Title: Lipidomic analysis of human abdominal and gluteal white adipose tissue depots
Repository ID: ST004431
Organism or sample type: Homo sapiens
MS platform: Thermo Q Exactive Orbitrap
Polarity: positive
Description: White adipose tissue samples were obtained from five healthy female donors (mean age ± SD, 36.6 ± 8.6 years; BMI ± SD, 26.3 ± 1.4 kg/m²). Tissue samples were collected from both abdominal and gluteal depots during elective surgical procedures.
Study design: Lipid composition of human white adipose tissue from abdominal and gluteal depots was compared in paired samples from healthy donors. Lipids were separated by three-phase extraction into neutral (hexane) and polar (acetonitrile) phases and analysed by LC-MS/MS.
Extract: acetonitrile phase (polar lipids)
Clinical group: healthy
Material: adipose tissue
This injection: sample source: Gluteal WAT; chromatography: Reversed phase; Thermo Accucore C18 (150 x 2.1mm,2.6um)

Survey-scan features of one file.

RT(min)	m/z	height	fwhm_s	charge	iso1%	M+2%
0.19	567.834	2.4e4	19	-	-	-
0.19	278.901	1.9e4	32	-	-	-
0.23	592.374	2.0e4	32	-	-	-
0.27	462.330	2.1e4	16	-	-	-
0.32	420.784	2.1e4	22	-	-	-
0.32	329.233	1.8e4	14	-	-	-
0.32	318.192	1.6e4	22	-	-	-
0.36	288.181	2.4e4	30	-	-	-
0.36	475.311	1.8e4	27	-	-	-
0.41	383.179	1.8e4	19	-	-	-
0.41	344.280	1.7e4	22	-	-	-
0.46	527.869	2.4e4	22	-	-	-
0.50	269.138	2.1e4	22	-	-	-
0.54	544.827	2.3e4	13	-	-	-
0.54	508.859	2.0e4	30	-	-	-
0.54	343.249	1.8e4	22	-	-	-
0.59	366.867	1.9e4	19	-	-	-
0.64	319.225	2.1e4	19	-	-	-
0.77	520.333	5.9e5	16	-	-	-
0.77	328.212	5.9e5	8	-	-	-
0.77	527.369	4.6e5	16	-	-	-
0.77	258.206	4.4e5	8	-	-	-
0.77	286.202	4.3e5	11	-	-	-
0.77	608.386	3.9e5	16	-	-	-
0.77	327.201	3.6e5	11	-	-	-
0.77	343.131	2.0e5	10	-	-	-
0.77	374.253	2.0e5	16	-	-	-
0.77	447.905	1.4e5	13	-	-	-
0.81	566.889	5.8e5	13	-	-	-
0.81	265.191	5.7e5	8	-	-	-
0.81	474.345	3.6e5	11	-	-	-
0.81	446.889	1.9e5	16	-	-	-
0.85	318.153	5.9e5	8	-	-	-
0.85	296.186	4.8e5	13	-	-	-
0.85	314.233	4.5e5	13	-	-	-
0.85	358.259	4.0e5	18	-	-	-
0.85	284.221	2.5e5	18	-	-	-
0.85	574.286	2.3e5	10	-	-	-
0.90	309.227	5.5e5	16	-	-	-
0.90	267.157	4.0e5	11	-	-	-
0.90	261.222	3.1e5	13	-	-	-
0.90	285.168	2.8e5	16	-	-	-
0.90	711.407	2.6e5	11	-	-	-
0.90	255.159	2.5e5	27	-	-	-
0.90	309.168	2.1e5	11	-	-	-
0.90	310.222	2.1e5	13	-	-	-
0.90	306.243	1.9e5	32	-	-	-
0.94	491.797	4.3e5	29	2	48	-
0.94	869.556	9.1e4	11	-	-	-
0.99	338.269	4.4e5	11	-	-	-
0.99	344.221	3.9e5	13	-	-	-
0.99	513.810	3.6e5	19	-	-	-
0.99	478.353	3.1e5	11	-	-	-
0.99	456.794	3.1e5	21	2	54	-
0.99	520.817	3.1e5	27	2	63	-
0.99	283.191	2.2e5	32	-	-	-
0.99	280.186	2.2e5	24	-	-	-
0.99	570.826	2.0e5	24	-	-	-
0.99	362.866	2.0e5	249	-	-	-
0.99	265.180	1.8e5	24	-	-	-
0.99	412.768	1.6e5	24	-	-	-
0.99	288.217	1.4e5	32	-	-	-
1.03	463.802	5.8e5	32	2	59	-
1.03	286.238	3.5e5	40	-	-	-
1.03	424.306	2.6e5	18	-	-	-
1.03	281.211	2.3e5	24	-	-	-
1.03	271.191	1.8e5	19	-	-	-
1.03	297.206	1.5e5	21	-	-	-
1.03	453.344	1.4e5	35	-	-	-
1.03	400.182	1.4e5	11	-	-	-
1.03	273.184	1.4e5	32	-	-	-
1.03	307.189	1.3e5	27	-	-	-
1.03	400.306	1.2e5	27	-	-	-
1.03	279.196	1.1e5	27	-	-	-
1.03	351.215	1.0e5	16	-	-	-
1.03	346.259	9.8e4	24	-	-	-
1.03	365.231	7.7e4	27	-	-	-
1.08	255.196	5.6e5	14	-	-	-
1.08	277.144	4.3e5	8	-	-	-
1.08	300.254	4.1e5	29	-	-	-
1.08	477.220	3.8e5	11	-	-	-
1.08	277.178	3.5e5	11	-	-	-
1.08	330.264	3.1e5	21	-	-	-
1.08	316.248	2.7e5	32	-	-	-
1.08	333.206	2.3e5	19	-	-	-
1.08	311.222	2.2e5	38	-	-	-
1.08	313.238	2.2e5	40	-	-	-
1.08	302.233	2.2e5	35	-	-	-
1.08	342.264	2.1e5	19	-	-	-
1.08	325.237	2.0e5	24	-	-	-
1.08	768.538	1.9e5	24	-	-	-
1.08	294.879	1.8e5	147	-	-	-
1.08	447.789	1.4e5	21	-	-	-
1.08	274.238	1.4e5	13	-	-	-
1.08	372.275	1.4e5	24	-	-	-
1.08	327.217	1.2e5	21	-	-	-
1.08	335.220	1.2e5	38	-	-	-
1.08	344.243	1.2e5	13	-	-	-
1.08	302.269	1.1e5	21	-	-	-
1.08	362.289	1.1e5	21	-	-	-
1.08	374.290	1.0e5	21	-	-	-
1.08	326.233	9.5e4	45	-	-	-
1.12	343.296	5.4e5	21	-	-	-
1.12	498.299	5.2e5	16	-	-	-
1.12	860.594	4.1e5	16	-	-	-
1.12	266.174	3.8e5	19	-	-	-
1.12	516.389	3.4e5	13	-	-	-
1.12	316.285	3.3e5	21	-	-	-
1.12	488.301	3.1e5	13	-	-	-
1.12	414.286	2.5e5	13	-	-	-
1.12	328.249	2.2e5	40	-	-	-
1.12	497.303	2.2e5	8	-	-	-
1.12	311.185	2.2e5	19	-	-	-
1.12	341.196	2.1e5	16	-	-	-
1.12	299.222	2.1e5	29	-	-	-
1.12	356.280	2.1e5	24	-	-	-
1.12	285.206	2.0e5	21	-	-	-
1.12	293.211	1.9e5	27	-	-	-
1.12	253.217	1.9e5	43	-	-	-
1.12	571.327	1.7e5	19	-	-	-
1.12	341.232	1.6e5	27	-	-	-
1.12	269.175	1.5e5	21	-	-	-
1.12	323.222	1.4e5	38	-	-	-
1.12	290.189	1.3e5	16	-	-	-
1.12	386.254	1.3e5	27	-	-	-
1.12	390.322	1.3e5	19	-	-	-
1.12	353.754	1.2e5	27	-	-	-
1.12	386.291	1.1e5	21	-	-	-
1.17	298.201	2.1e5	14	-	-	-
1.17	375.767	2.1e5	21	-	-	-
1.17	262.888	1.4e5	145	-	-	-
1.21	334.142	5.5e5	11	-	-	-
1.21	395.291	5.2e5	19	-	-	-
1.21	314.269	4.7e5	27	-	-	-
1.21	384.312	2.9e5	16	-	-	-
1.21	361.235	2.6e5	11	-	-	-
1.21	263.201	1.7e5	19	-	-	-
1.21	368.823	9.6e4	88	-	-	-
1.25	387.194	5.6e5	8	-	-	-
1.25	321.243	5.4e5	13	-	-	-
1.25	254.248	4.3e5	13	-	-	-
1.25	324.275	2.3e5	11	-	-	-
1.25	303.232	2.2e5	22	-	-	-
1.25	406.786	2.0e5	32	-	-	-
1.25	278.894	2.0e5	299	-	-	-
1.25	370.296	1.6e5	35	-	-	-
1.25	270.243	6.7e4	30	-	-	-
1.30	286.311	4.3e5	13	-	-	-
1.30	288.290	4.1e5	24	-	-	-
1.30	392.353	3.4e5	13	-	-	-
1.30	251.201	3.2e5	32	-	-	-
1.30	344.280	2.3e5	24	-	-	-
1.30	316.266	2.3e5	13	-	-	-
1.30	284.870	1.8e5	147	-	-	-
1.30	270.316	1.6e5	16	-	-	-
1.30	291.194	1.6e5	32	-	-	-
1.30	387.359	1.2e5	11	-	-	-
1.30	388.255	1.1e5	80	-	-	-
1.30	542.427	6.2e4	11	-	-	-
1.34	372.137	4.9e5	8	-	-	-
1.34	297.243	4.6e5	56	1	17	-
1.34	325.201	3.9e5	11	-	-	-
1.34	283.227	3.5e5	24	1	20	-
1.34	341.269	1.8e5	16	-	-	-
1.34	370.259	1.6e5	11	-	-	-
1.34	305.210	1.4e5	32	-	-	-
1.34	414.868	8.3e4	126	-	-	-
1.34	340.285	5.6e4	64	-	-	-
1.39	376.307	3.9e5	13	1	22	-
1.39	253.180	3.3e5	11	-	-	-
1.39	332.280	2.0e5	13	-	-	-
1.39	343.132	1.6e5	19	-	-	-
1.39	350.893	1.1e5	136	-	-	-
1.39	385.316	1.1e5	16	-	-	-
1.39	356.243	8.6e4	32	-	-	-
1.39	346.881	8.3e4	134	-	-	-
1.39	251.165	6.6e4	22	-	-	-
1.39	463.082	6.0e4	11	-	-	-
1.39	368.280	5.8e4	24	-	-	-
1.39	267.918	5.3e4	104	-	-	-
1.39	296.231	5.3e4	30	-	-	-
1.39	564.360	5.3e4	118	-	-	-
1.43	309.206	2.2e5	38	-	-	-
1.43	360.311	2.2e5	16	-	-	-
1.43	358.296	1.8e5	43	-	-	-
1.43	337.236	1.7e5	19	-	-	-
1.43	453.326	1.3e5	11	-	-	-
1.43	277.217	1.1e5	69	-	-	-
1.43	307.227	9.9e4	30	-	-	-
1.43	285.186	8.7e4	13	-	-	-
1.43	404.338	8.2e4	11	-	-	-
1.43	289.217	8.2e4	37	-	-	-
1.43	278.248	7.6e4	14	-	-	-
1.43	520.333	6.8e4	53	-	-	-
1.43	287.201	6.6e4	22	-	-	-
1.43	352.322	6.0e4	43	-	-	-
1.43	282.905	5.3e4	85	-	-	-
1.43	431.859	4.0e4	13	-	-	-
1.43	344.243	3.6e4	16	-	-	-
1.48	309.243	9.8e4	27	-	-	-
